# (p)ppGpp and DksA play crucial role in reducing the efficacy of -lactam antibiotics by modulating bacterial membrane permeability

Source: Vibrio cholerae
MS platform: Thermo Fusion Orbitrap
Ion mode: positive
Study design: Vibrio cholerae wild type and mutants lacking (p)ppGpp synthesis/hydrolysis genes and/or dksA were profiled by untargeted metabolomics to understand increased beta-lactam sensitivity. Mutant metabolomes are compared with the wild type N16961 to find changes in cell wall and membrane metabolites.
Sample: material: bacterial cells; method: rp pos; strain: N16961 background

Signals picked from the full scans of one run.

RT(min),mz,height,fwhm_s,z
10.14,272.2042,2.3e4,35,-
10.14,279.2318,2.1e4,16,-
10.14,312.1966,2.0e4,41,-
10.14,597.6006,1.6e4,27,-
10.14,527.4029,1.6e4,12,-
10.14,532.3582,1.5e4,7,-
10.14,304.2300,1.5e4,23,-
10.14,589.5192,1.4e4,30,-
10.14,354.3730,1.3e4,9,-
10.17,412.3784,4.2e4,14,-
10.17,259.1904,3.3e4,14,-
10.17,713.5153,1.7e4,51,-
10.17,742.5384,1.6e4,46,-
10.17,790.4312,1.4e4,28,-
10.17,289.2737,1.0e4,18,-
10.20,337.1357,4.5e4,7,-
10.20,317.2114,1.5e4,30,-
10.23,181.0495,4.7e4,5,-
10.23,217.1587,4.5e4,11,-
10.23,771.5142,4.3e4,19,-
10.23,427.3782,4.2e4,25,1
10.23,749.5323,4.2e4,41,1
10.23,578.5228,3.4e4,42,-
10.23,315.1567,3.1e4,14,-
10.23,475.2971,2.9e4,12,-
10.23,507.8674,2.8e4,12,-
10.23,596.5973,2.8e4,53,-
10.23,734.5334,2.3e4,32,-
10.23,261.1851,1.9e4,14,-
10.23,517.2798,1.9e4,7,-
10.23,444.4049,1.8e4,16,-
10.23,214.2166,1.6e4,11,-
10.23,510.3453,1.4e4,11,-
10.23,757.4995,1.3e4,28,-
10.23,416.3736,1.3e4,9,-
10.26,441.3728,2.4e4,9,-
10.26,391.7541,2.2e4,35,-
10.26,303.1957,1.9e4,49,-
10.26,295.1878,1.7e4,7,-
10.26,257.1900,1.6e4,44,-
10.26,685.7104,1.2e4,14,-
10.26,695.3540,1.1e4,14,-
10.26,325.1774,1.1e4,18,-
10.29,307.2269,4.2e4,7,-
10.29,315.1957,2.9e4,7,-
10.29,537.5353,2.6e4,39,1
10.29,449.3603,2.6e4,18,-
10.29,417.1393,2.5e4,9,-
10.29,480.3086,2.2e4,21,-
10.29,485.8544,2.1e4,12,-
10.29,401.1670,1.7e4,9,-
10.29,375.2870,1.6e4,7,-
10.29,285.1851,1.3e4,34,-
10.29,206.1023,1.2e4,50,-
10.29,97.1013,1.1e4,41,-
10.32,195.1743,3.5e4,9,-
10.32,289.2163,2.8e4,12,-
10.32,403.1278,1.3e4,58,-
10.32,247.2268,1.2e4,14,-
10.32,499.2689,1.2e4,7,-
10.32,237.2213,1.0e4,16,-
10.35,313.2349,2.5e4,7,-
10.35,253.2163,2.4e4,23,-
10.35,335.2793,1.9e4,14,-
10.35,463.8412,1.4e4,7,-
10.38,269.2115,3.4e4,7,-
10.38,357.2609,2.8e4,9,-
10.38,396.3324,2.2e4,11,-
10.38,291.1941,1.6e4,11,-
10.38,467.3578,1.1e4,12,-
10.41,528.4109,3.7e4,9,-
10.41,447.3468,3.6e4,18,1
10.41,489.3398,3.5e4,7,-
10.41,484.3846,3.4e4,9,-
10.41,572.4368,3.4e4,9,-
10.41,401.2876,3.1e4,16,-
10.41,457.2563,2.9e4,9,-
10.41,440.3585,2.6e4,9,-
10.41,445.3138,2.5e4,11,-
10.41,533.3660,2.5e4,11,-
10.41,479.2379,2.3e4,11,-
10.41,704.4559,2.2e4,32,2
10.41,577.3927,2.2e4,11,-
10.41,439.2458,1.9e4,12,-
10.41,711.9696,1.1e4,11,-
10.41,256.2352,1.1e4,7,-
10.41,257.1359,9.7e3,12,-
10.43,650.4759,4.3e4,21,1
10.43,395.2402,2.8e4,7,-
10.43,556.5301,2.6e4,16,1
10.43,616.4636,2.6e4,11,-
10.43,660.4904,2.2e4,9,-
10.43,621.4182,2.1e4,11,-
10.43,469.3291,2.0e4,18,-
10.43,390.2847,1.9e4,11,-
10.43,640.6250,1.2e4,32,-
10.43,372.3190,1.2e4,7,-
10.43,175.9852,8.1e3,30,-
10.46,696.4724,4.7e4,11,2
10.46,563.2651,4.0e4,9,-
